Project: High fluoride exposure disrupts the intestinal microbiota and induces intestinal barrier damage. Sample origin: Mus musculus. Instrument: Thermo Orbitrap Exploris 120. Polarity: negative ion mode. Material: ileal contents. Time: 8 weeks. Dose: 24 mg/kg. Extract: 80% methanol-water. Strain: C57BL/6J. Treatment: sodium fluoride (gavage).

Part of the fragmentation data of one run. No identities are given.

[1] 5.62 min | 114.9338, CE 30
Mass | Int.
:-: | :-:
41.998 | 5
97.931 | 17
99.926 | 49
114.934 | 999

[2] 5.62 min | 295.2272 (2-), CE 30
Mass | Int.
:-: | :-:
134.894 | 86
157.087 | 15
195.139 | 109
209.154 | 55
276.818 | 13
277.217 | 265
295.227 | 999

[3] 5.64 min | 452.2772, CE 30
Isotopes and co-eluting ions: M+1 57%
Mass | Int.
:-: | :-:
196.038 | 106
255.232 | 999
452.277 | 93

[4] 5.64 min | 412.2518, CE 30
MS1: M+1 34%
Mass | Int.
:-: | :-:
59.014 | 8
118.900 | 7
211.116 | 6
297.253 | 20
366.152 | 5
376.129 | 7
412.251 | 999

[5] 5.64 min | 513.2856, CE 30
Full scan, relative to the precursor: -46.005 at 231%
Mass | Int.
:-: | :-:
57.033 | 26
96.960 | 24
100.933 | 52
116.928 | 44
387.915 | 19
467.278 | 149
513.285 | 999

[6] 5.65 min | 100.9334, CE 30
Mass | Int.
:-: | :-:
99.925 | 10
100.933 | 999

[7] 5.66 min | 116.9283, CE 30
Mass | Int.
:-: | :-:
99.926 | 16
116.928 | 999

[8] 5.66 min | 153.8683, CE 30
Mass | Int.
:-: | :-:
153.868 | 999
153.901 | 6

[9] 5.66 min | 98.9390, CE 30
Mass | Int.
:-: | :-:
55.019 | 9
98.939 | 999

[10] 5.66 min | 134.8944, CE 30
Mass | Int.
:-: | :-:
117.918 | 6
134.894 | 999

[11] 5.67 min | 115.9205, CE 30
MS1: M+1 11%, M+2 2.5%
Mass | Int.
:-: | :-:
99.926 | 39
115.920 | 999

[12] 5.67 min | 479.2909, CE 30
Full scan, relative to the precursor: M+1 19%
Mass | Int.
:-: | :-:
74.025 | 132
96.960 | 89
116.050 | 48
203.082 | 540
224.069 | 109
255.232 | 999
282.253 | 56
283.262 | 62
306.245 | 50
350.233 | 353
435.289 | 77
479.285 | 678
